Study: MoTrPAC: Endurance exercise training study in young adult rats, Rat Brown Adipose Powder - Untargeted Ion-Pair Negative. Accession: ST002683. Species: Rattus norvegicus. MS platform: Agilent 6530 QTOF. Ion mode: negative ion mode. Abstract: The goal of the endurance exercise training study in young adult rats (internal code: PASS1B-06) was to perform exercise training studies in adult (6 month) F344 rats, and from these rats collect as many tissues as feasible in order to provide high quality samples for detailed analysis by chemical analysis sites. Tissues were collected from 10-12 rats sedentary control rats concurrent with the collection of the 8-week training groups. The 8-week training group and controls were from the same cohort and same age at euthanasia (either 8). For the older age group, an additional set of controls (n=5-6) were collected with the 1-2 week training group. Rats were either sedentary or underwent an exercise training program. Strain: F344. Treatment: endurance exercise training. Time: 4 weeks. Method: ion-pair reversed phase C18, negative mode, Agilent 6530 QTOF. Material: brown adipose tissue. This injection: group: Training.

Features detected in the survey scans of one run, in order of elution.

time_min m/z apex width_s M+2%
14.94 610.260 3.9e3 5 -
14.94 297.244 3.2e3 7 -
14.94 509.323 2.7e3 7 -
14.95 651.375 6.8e3 8 -
14.95 303.233 5.7e3 6 -
14.95 714.297 5.4e3 5 -
14.95 594.303 4.8e3 5 -
14.95 435.210 4.2e3 4 -
14.95 972.371 4.1e3 5 -
14.95 552.275 3.9e3 4 -
14.95 918.476 3.7e3 4 -
14.95 1003.450 3.6e3 4 -
14.95 944.942 3.6e3 5 -
14.95 779.211 3.5e3 5 -
14.95 892.517 3.4e3 4 -
14.95 1026.322 3.3e3 9 -
14.95 872.451 2.9e3 4 -
14.95 799.277 2.3e3 7 -
14.95 506.348 2.2e3 5 -
14.97 740.255 1.0e4 6 -
14.97 621.305 9.0e3 5 -
14.97 485.324 8.7e3 6 -
14.97 833.497 7.2e3 5 -
14.97 567.329 6.1e3 6 -
14.97 825.234 6.1e3 7 17
14.97 971.653 5.8e3 4 -
14.97 205.083 5.7e3 6 -
14.97 161.093 4.4e3 7 -
14.97 564.352 3.2e3 5 -
14.97 995.187 3.1e3 6 -
14.97 1010.610 2.8e3 4 -
14.97 1088.432 2.5e3 4 -
14.97 353.215 2.2e3 10 -
14.97 1056.633 2.2e3 4 -
14.97 797.499 2.2e3 7 -
14.98 585.256 1.1e4 5 -
14.98 868.518 9.5e3 5 23
14.98 1091.647 6.7e3 5 -
14.98 1002.320 6.1e3 7 20
14.98 670.234 5.6e3 5 -
14.98 953.494 4.4e3 5 -
14.98 910.212 3.9e3 6 -
14.98 1113.632 3.9e3 4 -
14.98 422.327 3.7e3 5 -
14.98 986.608 3.3e3 4 -
14.98 411.243 2.9e3 7 -
14.98 1198.611 2.8e3 5 -
14.98 1080.167 2.6e3 5 -
14.98 446.287 2.6e3 4 -
14.98 483.274 2.4e3 4 -
14.98 1038.470 2.3e3 4 -
15.00 775.276 9.8e3 6 10
15.00 860.254 9.2e3 6 -
15.00 945.232 6.8e3 4 -
15.00 631.335 5.7e3 7 -
15.00 687.326 4.6e3 6 -
15.00 1030.208 4.5e3 6 -
15.00 1148.652 4.2e3 4 -
15.00 1043.610 3.8e3 5 26
15.00 611.271 3.8e3 5 -
15.00 1115.186 3.4e3 5 -
15.00 684.350 3.3e3 6 -
15.02 656.267 1.1e4 6 -
15.02 1052.336 1.0e4 8 22
15.02 655.421 8.6e3 5 -
15.02 741.250 6.3e3 8 -
15.02 557.362 5.0e3 5 -
15.02 1019.610 3.8e3 5 -
15.02 620.358 2.7e3 4 -
15.02 1104.586 2.5e3 4 -
15.02 996.183 2.3e3 6 -
15.03 561.256 1.1e4 5 -
15.03 948.371 8.4e3 6 23
15.03 1124.653 7.2e3 5 24
15.03 995.612 5.7e3 4 -
15.03 543.306 5.3e3 6 -
15.03 540.334 4.0e3 6 -
15.03 646.234 3.9e3 6 -
15.03 544.290 3.8e3 7 -
15.03 1067.647 3.6e3 7 -
15.03 1090.626 3.5e3 4 -
15.03 1074.319 2.5e3 10 -
15.03 816.187 2.2e3 7 -
15.05 663.325 7.8e3 6 -
15.05 1185.631 7.8e3 4 -
15.05 660.349 6.6e3 6 -
15.05 844.516 4.4e3 6 -
15.05 1176.163 4.0e3 7 -
15.05 830.501 3.0e3 8 -
15.05 477.340 3.0e3 4 -
15.05 731.209 2.8e3 6 -
15.05 1080.589 2.6e3 4 -
15.05 504.309 2.6e3 5 -
15.07 1006.208 8.6e3 6 -
15.07 858.532 6.2e3 5 -
15.07 1091.186 6.1e3 6 12
15.07 349.205 3.9e3 5 -
15.07 447.216 3.6e3 5 -
15.07 271.228 2.6e3 8 -
15.07 519.365 2.2e3 4 -
15.08 671.352 3.1e3 5 -
15.08 943.511 2.3e3 6 -
15.10 1050.319 9.0e3 7 -
15.10 433.236 4.6e3 6 -
15.10 251.202 4.3e3 6 -
15.10 496.232 3.5e3 6 -
15.10 975.499 2.7e3 5 -
15.10 852.237 2.5e3 5 -
15.12 682.285 8.9e3 5 -
15.12 767.260 4.4e3 4 -
15.12 472.303 3.4e3 5 -
15.12 409.307 2.4e3 4 -
15.12 937.215 2.3e3 4 -
15.13 631.337 9.1e3 6 -
15.13 401.899 8.2e3 14 -
15.13 307.195 7.3e3 5 -
15.13 628.361 4.2e3 5 -
15.13 647.323 2.4e3 11 -
15.15 897.232 9.3e3 5 -
15.15 452.279 8.4e3 5 -
15.15 573.423 8.2e3 5 -
15.15 982.209 6.9e3 5 -
15.15 1067.186 5.0e3 5 -
15.15 1152.164 4.0e3 5 -
15.15 680.365 3.5e3 6 -
15.15 1052.653 3.3e3 4 -
15.15 834.532 3.2e3 6 -
15.15 639.329 3.2e3 5 -
15.15 569.319 3.0e3 4 -
15.17 522.285 9.4e3 4 -
15.17 231.943 5.0e3 12 -
15.17 996.741 4.6e3 12 -
15.17 367.231 3.5e3 12 -
15.17 574.334 3.3e3 5 -
15.17 934.042 2.6e3 10 -
15.17 607.260 2.5e3 5 -
15.17 1166.697 2.3e3 11 -
15.18 571.854 9.2e3 16 -
15.18 741.809 7.4e3 13 -
15.18 826.787 6.5e3 12 -
15.18 594.133 6.3e3 11 -
15.18 911.764 5.2e3 10 -
15.18 1081.718 4.0e3 11 -
15.18 764.088 3.9e3 11 -
15.18 473.231 3.7e3 4 -
15.18 656.366 3.3e3 6 -
15.18 593.369 3.2e3 5 -
15.20 381.232 8.7e3 5 -
15.20 656.832 8.5e3 12 -
15.20 509.155 6.8e3 11 -
15.20 679.110 5.4e3 10 -
15.20 316.921 4.6e3 15 -
15.20 849.065 3.6e3 11 -
15.20 594.268 2.7e3 6 -
15.20 297.243 2.6e3 6 -
15.20 1019.021 2.3e3 11 -
15.22 801.530 5.1e3 5 -
15.23 886.211 1.1e4 6 10
15.23 971.188 9.1e3 5 -
15.23 549.320 6.8e3 6 -
15.23 1056.167 6.2e3 6 -
15.23 673.368 6.0e3 5 -
15.23 1008.631 4.2e3 5 -
15.23 540.350 4.1e3 6 -
15.23 1115.590 3.7e3 5 -
15.23 926.671 3.5e3 4 -
15.23 414.359 3.1e3 5 -
15.23 688.384 3.0e3 8 -
15.23 568.326 2.7e3 11 -
15.23 502.293 2.7e3 6 -
15.23 670.392 2.5e3 5 -
15.23 386.195 2.5e3 4 -
15.23 787.514 2.4e3 5 -
15.23 464.341 2.3e3 4 -
15.23 158.118 2.3e3 6 -
15.25 461.324 1.1e4 6 15
15.25 668.314 9.1e3 5 -
15.25 543.327 8.6e3 5 -
15.25 607.336 7.4e3 6 -
15.25 1030.613 6.0e3 5 -
15.25 161.093 5.8e3 7 -
15.25 563.271 5.4e3 5 -
15.25 1141.143 4.8e3 5 -
15.25 425.258 4.7e3 5 -
15.25 398.328 4.6e3 5 -
15.25 838.268 4.2e3 5 -
15.25 604.361 4.0e3 6 -
15.25 719.274 3.8e3 5 -
15.25 648.249 2.7e3 4 -
15.25 337.235 2.6e3 5 -
15.25 733.226 2.5e3 4 -
15.25 940.624 2.5e3 5 -
15.25 773.497 2.4e3 5 -
15.25 417.334 2.2e3 6 -
15.27 687.384 1.0e4 5 -
15.27 481.331 7.7e3 4 -
15.27 753.291 5.9e3 5 -
15.27 684.410 4.4e3 5 -
15.27 924.371 3.9e3 5 -
15.27 460.284 3.8e3 4 -
15.27 469.284 3.5e3 6 -
15.27 713.351 2.9e3 4 -
15.27 772.363 2.7e3 4 -
15.27 923.247 2.6e3 5 -
15.27 526.459 2.5e3 5 -
15.28 622.232 6.8e3 5 -
15.28 1041.633 3.8e3 5 -
15.28 707.211 3.5e3 4 -
15.28 1126.612 3.4e3 7 -
15.28 792.188 2.7e3 4 -
15.28 399.325 2.7e3 18 -
15.28 973.626 2.3e3 4 -
15.28 566.501 2.3e3 5 -
15.28 914.609 2.2e3 5 -
15.30 537.256 1.1e4 6 -
15.30 1019.650 1.1e4 5 21
15.30 362.194 6.2e3 5 -
15.30 359.220 5.8e3 5 -
15.30 1032.587 5.6e3 4 22
15.30 1078.668 4.2e3 4 -
15.30 534.281 4.0e3 6 -
15.30 1117.565 3.4e3 5 -
15.30 983.210 2.6e3 11 -
15.32 528.474 4.4e3 7 -
15.32 820.516 4.1e3 7 -
15.32 1134.655 3.0e3 5 -
15.32 530.303 2.5e3 6 -
15.32 721.328 2.5e3 8 -
15.33 309.204 9.4e3 5 -
15.33 806.500 3.9e3 8 42
15.33 724.301 2.8e3 7 -
15.33 1131.670 2.5e3 4 -
15.33 718.351 2.4e3 7 -
15.35 409.236 1.0e4 7 -
15.35 472.232 7.9e3 8 -
15.35 982.672 4.0e3 5 -
15.35 950.386 3.7e3 6 -
15.35 568.344 3.0e3 8 -
15.35 792.484 2.3e3 7 -
15.35 440.375 2.3e3 6 -
15.37 742.272 9.0e3 6 -
15.37 982.208 8.3e3 16 -
15.37 1067.648 8.2e3 5 19
15.37 487.339 8.2e3 6 -
15.37 569.343 7.2e3 7 -
15.37 205.083 6.5e3 6 -
15.37 1152.626 6.4e3 6 22
15.37 351.221 5.0e3 5 -
15.37 898.235 4.4e3 10 -
15.37 424.344 4.1e3 6 -
15.37 975.680 4.0e3 4 -
15.37 566.369 3.2e3 8 -
15.37 443.349 2.8e3 4 -
15.37 1130.645 2.8e3 5 -
15.37 405.223 2.3e3 5 -
15.38 1067.186 6.2e3 10 -
15.38 827.250 5.9e3 8 -
15.38 912.228 4.3e3 6 -
15.38 413.292 4.1e3 4 -
15.38 1026.319 3.5e3 9 -
15.38 997.205 3.0e3 5 -
15.38 608.357 2.4e3 7 -
15.40 321.210 1.1e4 4 -
15.40 973.627 1.0e4 5 -
15.40 966.641 4.7e3 5 -
15.40 1058.606 4.5e3 5 -
15.40 381.247 3.3e3 15 -
15.42 560.301 8.0e3 3 -
15.42 988.159 4.4e3 6 -
15.42 957.596 3.3e3 5 -
15.42 541.290 2.8e3 5 -
15.42 1071.682 2.6e3 5 -
15.42 1143.581 2.5e3 6 -
15.43 753.290 9.5e3 7 -
15.43 733.227 9.5e3 6 -
15.43 528.309 7.1e3 6 -
15.43 818.204 7.1e3 6 -
15.43 999.641 6.7e3 4 -
15.43 1078.668 5.9e3 5 22
15.43 903.181 4.7e3 6 -
15.43 665.342 4.2e3 5 -
15.43 662.367 3.4e3 6 -
15.43 1073.134 3.2e3 6 -
15.43 1104.682 3.1e3 5 -
15.43 1084.621 3.0e3 4 -
15.43 1163.645 2.9e3 6 -
15.45 923.245 8.2e3 6 -
15.45 1008.224 6.0e3 7 -
15.45 1093.201 4.5e3 6 -
15.45 1052.335 4.5e3 8 33
15.45 715.369 3.7e3 4 -
15.45 774.564 3.4e3 4 -
15.47 335.220 1.1e4 5 -
15.47 338.195 9.3e3 5 -
15.47 729.384 8.9e3 5 -
15.47 1178.177 4.6e3 6 -
15.47 435.251 3.5e3 8 -
15.47 498.246 3.1e3 6 -
15.47 457.401 2.4e3 6 -
15.47 633.349 2.3e3 5 -
15.47 420.199 2.2e3 5 -
15.48 996.740 4.8e3 6 -
15.48 395.247 4.8e3 4 -
15.48 1166.696 2.7e3 5 -
15.48 848.578 2.5e3 4 -
15.48 580.116 2.5e3 5 -
15.48 315.232 2.5e3 4 -
15.48 822.565 2.4e3 4 -
15.50 409.235 1.0e4 6 -
15.50 911.763 5.6e3 6 -
15.53 1109.186 1.1e4 6 14
15.53 1194.163 8.0e3 7 -
15.53 1094.653 4.1e3 6 22
15.53 576.359 4.0e3 10 -
15.53 439.274 3.9e3 6 -
15.53 640.347 3.3e3 8 -
15.53 1179.630 2.5e3 6 -
15.55 241.217 8.2e3 6 -
15.55 1058.593 3.3e3 5 -
15.55 766.302 3.1e3 5 -
15.55 763.326 2.4e3 6 -
15.57 521.261 1.1e4 5 -
15.57 743.445 4.1e3 7 -
15.57 518.287 3.0e3 7 -
15.57 1143.569 2.5e3 5 -
15.57 483.300 2.4e3 6 -
15.57 499.279 2.3e3 5 -
15.58 538.350 1.1e4 6 10
15.58 606.239 7.3e3 6 -
15.58 691.215 6.6e3 6 -
15.58 776.193 4.5e3 6 -
15.58 861.171 3.6e3 6 -
15.58 946.149 2.7e3 6 -
15.58 1031.127 2.4e3 6 -
15.60 607.473 1.1e4 4 -
15.60 623.416 9.7e3 6 12
15.60 470.214 5.0e3 5 -
15.60 485.144 4.6e3 5 -
15.60 467.239 3.8e3 5 -
15.60 796.259 3.6e3 5 -
15.60 711.281 3.5e3 6 -
15.60 626.304 3.3e3 4 -
15.60 782.571 2.9e3 4 -
15.60 881.235 2.6e3 5 -
15.62 737.489 4.0e3 4 -
15.62 609.351 3.7e3 7 -
15.62 464.295 3.1e3 13 -
15.62 546.290 2.4e3 8 -
15.62 358.297 2.3e3 4 -
15.63 609.277 9.3e3 5 -
15.63 505.375 6.3e3 5 -
15.63 466.295 5.6e3 5 21
15.63 631.260 5.4e3 5 -
15.63 801.217 3.2e3 5 -
15.63 594.341 2.7e3 7 -
15.63 886.197 2.4e3 6 -
15.63 650.369 2.2e3 7 -
15.63 1056.150 2.2e3 7 -
15.65 511.304 7.9e3 5 -
15.65 605.456 3.9e3 3 -
15.65 475.247 2.9e3 4 -
15.65 606.458 2.9e3 4 -
15.67 656.315 6.5e3 6 -
15.67 547.278 6.0e3 7 -
15.67 632.258 5.6e3 6 -
15.67 911.246 4.7e3 6 -
15.67 717.234 4.5e3 7 -
15.67 741.291 3.6e3 6 -
15.67 996.224 3.3e3 6 -
15.67 887.188 3.1e3 5 -
15.67 1081.201 2.8e3 7 -
15.68 663.458 1.0e4 5 -
15.68 461.144 9.1e3 6 52
15.68 449.188 7.2e3 6 -
15.68 883.676 6.2e3 5 -
15.68 788.581 5.9e3 4 -
15.68 802.212 4.8e3 6 -
15.68 826.271 4.6e3 7 -
15.68 531.191 3.0e3 5 -
15.68 972.166 2.9e3 7 -
15.68 774.565 2.5e3 6 -
15.68 610.531 2.4e3 5 -
15.70 443.239 9.4e3 7 -
15.70 666.433 7.0e3 5 -
15.70 299.259 6.2e3 5 -
15.70 458.169 3.1e3 7 -
15.70 528.217 2.8e3 6 -
15.70 680.296 2.8e3 5 -
15.70 567.343 2.5e3 8 -
15.72 609.527 3.3e3 8 -
15.72 651.079 3.1e3 24 -
15.72 481.124 2.9e3 33 -
15.72 1038.018 2.9e3 21 -
15.72 566.102 2.6e3 24 -
15.72 665.094 2.5e3 23 -
15.73 868.064 2.5e3 23 -
15.75 384.312 3.8e3 4 -
15.75 631.471 3.5e3 4 -
15.75 953.042 2.8e3 22 -
15.77 414.226 1.1e4 5 -
